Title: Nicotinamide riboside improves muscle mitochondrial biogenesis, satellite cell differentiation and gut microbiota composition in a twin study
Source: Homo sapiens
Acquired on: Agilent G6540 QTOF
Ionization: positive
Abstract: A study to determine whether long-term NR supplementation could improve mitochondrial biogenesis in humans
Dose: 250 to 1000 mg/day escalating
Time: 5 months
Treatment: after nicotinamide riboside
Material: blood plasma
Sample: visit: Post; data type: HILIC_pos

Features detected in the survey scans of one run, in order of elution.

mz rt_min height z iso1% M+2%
861.850 10.81 5.7e2 - - -
748.787 10.81 5.3e2 - - -
904.867 10.81 4.9e2 - - -
902.883 10.81 4.7e2 - - -
790.697 10.81 4.5e2 - - -
817.801 10.82 7.5e2 1 70 -
857.831 10.82 6.5e2 1 50 76
778.692 10.82 6.4e2 - - -
706.739 10.82 5.9e2 - - -
295.217 10.82 5.6e2 - - -
819.725 10.82 5.6e2 - - -
114.056 10.82 5.5e2 - - -
832.816 10.82 5.1e2 - - -
790.684 10.82 4.7e2 - - -
899.867 10.82 4.0e2 - - -
832.737 10.83 7.0e2 1 61 -
700.625 10.83 6.9e2 - - -
766.686 10.83 6.8e2 - - -
683.601 10.83 5.8e2 - - -
846.855 10.83 5.5e2 - - -
918.909 10.83 5.2e2 - - -
844.737 10.83 4.4e2 - - -
831.812 10.83 4.2e2 - - -
871.846 10.83 4.1e2 - - -
988.918 10.83 3.6e2 - - -
298.309 10.84 6.0e2 - - -
806.725 10.84 5.9e2 - - -
876.871 10.84 5.9e2 - - -
903.893 10.84 5.5e2 1 70 -
813.838 10.84 4.9e2 - - -
841.823 10.84 4.8e2 - - -
793.712 10.84 4.7e2 - - -
829.828 10.84 4.6e2 - - -
934.902 10.84 4.6e2 - - -
848.770 10.84 4.5e2 - - -
1030.976 10.84 4.2e2 - - -
913.888 10.84 4.0e2 - - -
881.848 10.84 3.4e2 - - -
184.933 10.84 3.3e2 - - -
771.795 10.85 6.2e2 1 66 -
913.860 10.85 6.2e2 - - -
804.705 10.85 5.8e2 1 60 -
901.886 10.85 5.2e2 - - -
326.343 10.86 4.9e2 - - -
796.731 10.86 4.8e2 - - -
440.357 10.86 3.7e2 - - -
123.054 10.86 3.4e2 - - -
773.807 10.87 7.3e2 - - -
234.097 10.87 4.3e2 - - -
883.871 10.87 4.0e2 - - -
815.817 10.87 3.6e2 - - -
976.932 10.87 3.4e2 1 80 -
822.747 10.88 4.8e2 - - -
843.842 10.88 4.3e2 - - -
810.751 10.88 3.7e2 - - -
186.930 10.88 3.6e2 - - -
808.742 10.89 4.2e2 - - -
243.286 10.89 4.0e2 - - -
898.782 10.90 4.7e2 - - -
114.065 10.91 3.6e2 - - -
216.196 10.91 3.4e2 - - -
251.155 10.92 5.1e2 - - -
277.200 10.93 5.4e2 - - -
223.155 10.93 4.6e2 - - -
824.765 10.93 4.2e2 1 71 -
632.417 10.94 6.9e2 - - -
300.128 10.94 5.6e2 - - -
133.927 10.94 3.9e2 - - -
196.126 10.94 3.7e2 - - -
529.461 10.94 3.5e2 - - -
172.169 10.95 5.9e2 - - -
385.351 10.95 5.8e2 - - -
122.055 10.95 5.1e2 - - -
300.289 10.95 4.7e2 - - -
149.023 10.95 4.4e2 - - -
281.193 10.95 3.7e2 - - -
609.341 10.95 3.4e2 - - -
89.060 10.96 4.7e2 - - -
311.183 10.96 3.9e2 - - -
688.520 10.97 4.3e2 - - -
165.110 10.97 4.2e2 - - -
255.206 10.97 3.4e2 - - -
123.090 10.98 6.9e2 - - -
352.234 10.98 6.5e2 - - -
283.177 10.98 5.7e2 - - -
294.205 10.98 5.1e2 - - -
408.330 10.98 4.8e2 - - -
243.209 10.98 4.7e2 - - -
352.318 10.99 6.0e2 - - -
213.146 10.99 5.4e2 - - -
711.214 10.99 4.5e2 - - -
181.167 10.99 3.6e2 - - -
768.634 10.99 3.4e2 - - -
602.368 11.00 6.2e2 - - -
676.676 11.00 5.0e2 - - -
488.391 11.00 4.4e2 - - -
795.653 11.00 3.4e2 - - -
615.485 11.01 7.3e2 - - -
352.313 11.01 5.1e2 - - -
62.929 11.01 3.9e2 - - -
396.327 11.01 3.5e2 - - -
429.341 11.02 6.1e2 - - -
83.060 11.02 5.5e2 - - -
476.304 11.02 4.7e2 - - -
272.186 11.02 4.0e2 - - -
470.391 11.02 3.5e2 - - -
363.311 11.03 7.6e2 - - -
385.347 11.03 7.2e2 - - -
133.076 11.03 5.9e2 - - -
383.247 11.03 4.6e2 - - -
206.190 11.03 4.2e2 - - -
760.578 11.03 3.9e2 - - -
223.218 11.03 3.4e2 - - -
410.347 11.04 5.2e2 - - -
633.418 11.04 4.6e2 - - -
542.428 11.04 4.5e2 - - -
240.153 11.04 3.9e2 - - -
228.229 11.04 3.6e2 - - -
263.165 11.05 4.5e2 - - -
251.151 11.05 4.1e2 - - -
508.580 11.05 4.1e2 - - -
472.275 11.06 7.5e2 - - -
716.543 11.06 5.8e2 - - -
226.125 11.06 5.4e2 - - -
145.075 11.06 4.7e2 - - -
676.682 11.06 4.1e2 - - -
372.273 11.07 6.9e2 - - -
313.328 11.07 5.9e2 - - -
645.489 11.07 5.0e2 - - -
443.267 11.07 3.9e2 - - -
536.610 11.07 3.6e2 - - -
452.352 11.07 3.5e2 - - -
119.087 11.07 3.4e2 - - -
300.130 11.08 6.5e2 - - -
754.623 11.08 6.2e2 - - -
352.236 11.08 5.3e2 - - -
257.226 11.08 5.3e2 - - -
213.143 11.08 4.9e2 - - -
429.336 11.08 4.9e2 - - -
243.133 11.08 4.8e2 - - -
419.315 11.08 4.5e2 - - -
178.160 11.08 4.2e2 - - -
337.325 11.09 6.5e2 - - -
632.427 11.09 5.0e2 - - -
532.297 11.09 4.5e2 - - -
619.367 11.09 3.6e2 - - -
502.286 11.10 6.4e2 - - -
703.535 11.10 5.3e2 - - -
327.344 11.10 5.0e2 - - -
586.458 11.10 4.5e2 - - -
484.407 11.10 4.3e2 - - -
732.545 11.10 4.0e2 - - -
369.380 11.10 3.4e2 - - -
442.264 11.11 7.6e2 - - -
270.119 11.11 6.8e2 - - -
277.197 11.11 6.8e2 - - -
122.058 11.11 6.8e2 - - -
224.129 11.11 6.5e2 - - -
572.454 11.11 6.0e2 - - -
107.070 11.11 3.9e2 - - -
548.400 11.11 3.6e2 - - -
588.372 11.11 3.6e2 - - -
131.162 11.11 3.5e2 - - -
125.105 11.12 7.2e2 - - -
322.287 11.12 6.6e2 - - -
309.227 11.12 5.3e2 - - -
356.316 11.12 5.2e2 - - -
229.097 11.12 5.1e2 - - -
608.386 11.12 5.0e2 - - -
371.327 11.12 5.0e2 - - -
198.186 11.12 4.3e2 - - -
268.228 11.12 3.9e2 - - -
681.490 11.12 3.7e2 - - -
237.233 11.13 6.1e2 - - -
206.193 11.13 5.7e2 - - -
673.527 11.13 4.7e2 - - -
622.379 11.13 4.6e2 - - -
470.383 11.13 4.2e2 - - -
279.158 11.14 7.4e2 - - -
298.344 11.14 4.7e2 - - -
272.222 11.14 4.3e2 - - -
295.220 11.15 5.8e2 - - -
200.165 11.15 5.4e2 - - -
256.229 11.15 5.3e2 - - -
153.101 11.15 4.1e2 - - -
410.357 11.15 3.9e2 - - -
172.136 11.15 3.5e2 - - -
214.253 11.15 3.4e2 - - -
262.253 11.16 7.3e2 - - -
659.512 11.16 5.9e2 - - -
257.179 11.16 5.6e2 - - -
213.195 11.16 5.0e2 - - -
138.103 11.16 4.5e2 - - -
708.509 11.16 3.5e2 - - -
243.206 11.17 6.2e2 - - -
372.346 11.18 6.4e2 - - -
298.349 11.18 5.7e2 - - -
200.130 11.18 4.1e2 - - -
312.359 11.18 4.1e2 - - -
397.340 11.18 3.7e2 - - -
615.484 11.19 7.6e2 - - -
256.178 11.19 6.6e2 - - -
542.429 11.19 4.5e2 - - -
179.126 11.19 3.5e2 - - -
396.337 11.20 7.7e2 - - -
632.419 11.20 7.0e2 - - -
452.359 11.20 4.2e2 - - -
202.147 11.20 3.8e2 - - -
167.013 11.21 4.7e2 - - -
267.175 11.21 3.9e2 - - -
204.067 11.21 3.7e2 - - -
131.082 11.21 3.7e2 - - -
184.134 11.21 3.3e2 - - -
337.325 11.22 6.8e2 - - -
585.477 11.22 6.5e2 - - -
243.209 11.22 5.9e2 - - -
311.223 11.22 5.1e2 - - -
629.500 11.22 5.1e2 - - -
309.298 11.23 7.2e2 - - -
608.385 11.23 6.5e2 - - -
288.253 11.23 5.6e2 - - -
382.241 11.23 5.3e2 - - -
311.183 11.23 4.6e2 - - -
356.192 11.23 4.2e2 - - -
696.438 11.23 3.9e2 - - -
240.197 11.24 4.9e2 - - -
489.309 11.24 4.9e2 - - -
178.124 11.24 4.8e2 - - -
208.168 11.24 4.8e2 - - -
369.347 11.24 4.1e2 - - -
688.517 11.25 7.3e2 - - -
652.413 11.25 6.1e2 - - -
352.322 11.25 4.3e2 - - -
528.435 11.25 3.8e2 - - -
621.385 11.26 7.6e2 - - -
149.023 11.26 6.6e2 - - -
206.191 11.26 6.5e2 - - -
410.346 11.26 4.9e2 - - -
172.133 11.26 4.7e2 - - -
572.460 11.26 4.0e2 - - -
223.217 11.26 3.9e2 - - -
153.137 11.27 5.1e2 - - -
555.354 11.27 4.6e2 - - -
466.374 11.27 4.3e2 - - -
131.162 11.27 4.1e2 - - -
437.369 11.27 3.5e2 - - -
234.098 11.28 6.4e2 - - -
172.098 11.28 6.1e2 - - -
111.055 11.28 4.5e2 - - -
445.290 11.28 4.3e2 - - -
406.201 11.28 3.8e2 - - -
251.154 11.29 6.7e2 - - -
138.055 11.29 5.8e2 - - -
754.615 11.29 4.2e2 - - -
174.127 11.29 3.8e2 - - -
213.143 11.30 7.7e2 - - -
125.071 11.30 5.5e2 - - -
297.245 11.30 5.4e2 - - -
169.086 11.30 4.2e2 - - -
384.295 11.30 3.5e2 - - -
200.201 11.30 3.4e2 - - -
270.316 11.31 6.9e2 - - -
122.055 11.31 6.6e2 - - -
564.358 11.31 6.3e2 - - -
152.117 11.31 5.4e2 - - -
358.367 11.31 4.8e2 - - -
396.355 11.31 4.3e2 - - -
298.048 11.31 4.0e2 - - -
284.175 11.31 3.7e2 - - -
209.164 11.32 6.6e2 - - -
365.341 11.32 6.4e2 - - -
494.810 11.32 4.8e2 - - -
240.232 11.32 4.3e2 - - -
267.206 11.32 4.1e2 - - -
498.408 11.32 3.5e2 - - -
92.933 11.34 7.7e2 - - -
124.040 11.34 6.2e2 - - -
131.081 11.34 5.0e2 - - -
303.139 11.34 4.7e2 - - -
146.081 11.34 4.0e2 - - -
181.169 11.35 6.9e2 - - -
257.225 11.35 6.0e2 - - -
297.241 11.35 5.2e2 - - -
196.126 11.35 5.0e2 - - -
354.336 11.36 6.6e2 - - -
484.405 11.36 6.1e2 - - -
676.678 11.36 5.8e2 - - -
182.962 11.37 7.5e2 - - -
295.220 11.37 4.0e2 - - -
546.486 11.38 6.2e2 - - -
123.055 11.38 4.9e2 - - -
412.254 11.38 4.4e2 - - -
223.153 11.38 4.3e2 - - -
572.454 11.38 3.9e2 - - -
121.088 11.38 3.5e2 - - -
237.170 11.39 7.0e2 - - -
200.166 11.39 6.3e2 - - -
283.179 11.40 6.3e2 - - -
563.467 11.40 5.6e2 - - -
367.373 11.40 3.9e2 - - -
171.149 11.41 6.5e2 - - -
454.372 11.41 5.7e2 - - -
209.159 11.41 5.5e2 - - -
306.281 11.41 5.1e2 - - -
272.228 11.41 4.9e2 - - -
283.280 11.41 3.9e2 - - -
230.173 11.41 3.4e2 - - -
289.292 11.42 6.3e2 - - -
349.294 11.42 5.7e2 - - -
716.553 11.42 4.4e2 - - -
406.202 11.42 4.3e2 - - -
396.362 11.42 3.5e2 - - -
319.285 11.43 7.6e2 - - -
216.195 11.43 7.6e2 - - -
429.339 11.43 5.7e2 - - -
145.076 11.43 5.1e2 - - -
484.383 11.43 4.4e2 - - -
202.143 11.43 4.0e2 - - -
466.370 11.43 4.0e2 - - -
309.230 11.43 4.0e2 - - -
298.348 11.43 3.9e2 - - -
112.039 11.43 3.8e2 - - -
356.317 11.43 3.8e2 - - -
703.543 11.43 3.4e2 - - -
290.284 11.44 7.2e2 - - -
224.128 11.44 5.6e2 - - -
133.926 11.44 4.6e2 - - -
167.153 11.44 4.4e2 - - -
311.183 11.44 3.8e2 - - -
188.128 11.44 3.6e2 - - -
396.329 11.45 5.4e2 - - -
508.579 11.45 4.6e2 - - -
199.180 11.45 4.6e2 - - -
528.435 11.45 4.4e2 - - -
747.564 11.45 4.0e2 - - -
240.196 11.45 3.7e2 - - -
711.209 11.45 3.3e2 - - -
283.173 11.46 4.1e2 - - -
369.345 11.46 4.1e2 - - -
382.332 11.46 3.9e2 - - -
83.060 11.47 7.7e2 - - -
74.096 11.47 5.7e2 - - -
520.336 11.47 4.7e2 - - -
337.323 11.48 5.9e2 - - -
178.123 11.48 4.8e2 - - -
169.087 11.48 4.7e2 - - -
350.290 11.48 4.6e2 - - -
229.120 11.48 4.6e2 - - -
129.103 11.48 4.3e2 - - -
152.117 11.49 6.8e2 - - -
230.178 11.49 6.4e2 - - -
107.070 11.49 5.9e2 - - -
484.397 11.49 4.8e2 - - -
208.136 11.49 3.5e2 - - -
309.297 11.50 7.1e2 - - -
746.563 11.50 5.5e2 - - -
520.331 11.50 4.1e2 - - -
754.620 11.50 3.5e2 - - -
542.429 11.50 3.5e2 - - -
378.329 11.51 7.6e2 - - -
136.051 11.51 7.4e2 - - -
245.194 11.51 7.1e2 - - -
305.272 11.51 5.2e2 - - -
410.347 11.51 5.0e2 - - -
255.206 11.51 5.0e2 - - -
256.228 11.51 5.0e2 - - -
185.165 11.51 3.8e2 - - -
399.358 11.52 4.3e2 - - -
924.011 11.52 3.8e2 - - -
419.314 11.52 3.4e2 - - -
394.316 11.53 5.7e2 - - -
213.121 11.53 5.2e2 - - -
184.983 11.53 4.2e2 - - -
392.340 11.53 4.2e2 - - -
126.108 11.53 3.9e2 - - -
186.930 11.54 6.7e2 - - -
429.341 11.54 5.4e2 - - -
198.186 11.54 4.2e2 - - -
268.227 11.54 3.6e2 - - -
200.200 11.54 3.6e2 - - -
372.273 11.55 6.9e2 - - -
303.138 11.55 4.6e2 - - -
230.177 11.55 3.8e2 - - -
272.224 11.55 3.8e2 - - -
484.408 11.56 7.4e2 - - -
408.332 11.56 6.5e2 - - -
89.060 11.56 6.0e2 - - -
137.070 11.56 5.4e2 - - -
270.316 11.56 3.6e2 - - -
251.156 11.57 6.7e2 - - -
226.123 11.57 5.3e2 - - -
166.123 11.57 4.3e2 - - -
200.131 11.57 3.5e2 - - -
440.383 11.58 6.7e2 - - -
356.317 11.58 5.7e2 - - -
199.181 11.58 5.6e2 - - -
171.148 11.58 5.1e2 - - -
178.125 11.58 4.3e2 - - -
166.087 11.58 3.7e2 - - -
251.248 11.58 3.6e2 - - -
